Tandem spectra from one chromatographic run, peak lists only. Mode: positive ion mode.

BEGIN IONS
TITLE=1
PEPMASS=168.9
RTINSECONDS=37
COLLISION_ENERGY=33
122.8 100
END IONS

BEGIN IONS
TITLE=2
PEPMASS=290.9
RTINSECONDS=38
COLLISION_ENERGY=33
206.9 100
END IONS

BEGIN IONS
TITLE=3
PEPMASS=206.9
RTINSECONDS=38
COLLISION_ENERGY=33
122.8 100
END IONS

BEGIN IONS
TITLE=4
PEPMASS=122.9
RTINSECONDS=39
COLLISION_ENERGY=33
122.8 100
104.0 1
END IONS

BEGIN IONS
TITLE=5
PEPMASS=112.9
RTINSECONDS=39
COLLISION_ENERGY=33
112.8 100
95.0 1
94.0 1
66.1 1
END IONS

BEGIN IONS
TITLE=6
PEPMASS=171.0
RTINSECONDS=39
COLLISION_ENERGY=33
153.9 75
153.0 100
152.0 37
143.1 6
142.2 15
135.3 8
126.1 11
125.1 6
124.0 43
108.8 10
89.1 15
82.6 4
71.8 4
END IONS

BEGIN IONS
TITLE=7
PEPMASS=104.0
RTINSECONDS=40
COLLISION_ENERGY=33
104.0 100
END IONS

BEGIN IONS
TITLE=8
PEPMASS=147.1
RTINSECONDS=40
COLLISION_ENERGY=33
129.9 100
END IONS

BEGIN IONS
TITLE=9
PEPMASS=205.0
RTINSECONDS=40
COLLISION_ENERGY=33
187.9 5
187.0 100
186.1 15
170.1 45
169.1 7
END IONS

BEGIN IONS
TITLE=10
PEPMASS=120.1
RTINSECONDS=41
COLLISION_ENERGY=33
119.8 52
102.0 100
73.9 84
END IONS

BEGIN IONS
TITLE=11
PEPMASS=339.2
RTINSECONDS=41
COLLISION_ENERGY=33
303.3 6
302.1 6
284.1 12
170.0 100
169.0 15
152.1 46
151.1 7
134.0 8
133.0 9
END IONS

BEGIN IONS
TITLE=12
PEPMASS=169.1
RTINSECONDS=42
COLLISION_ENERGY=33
152.0 89
151.2 22
150.2 5
141.0 5
134.0 8
122.9 16
121.9 7
77.9 100
73.8 32
55.8 6
END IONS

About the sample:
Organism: Nicotiana tabacum
Strain: White Burley
Material: leaf
Method: LC-MS positive ion mode, Thermo LTQ
Title: M-CMV infected Nicotiana tabacum
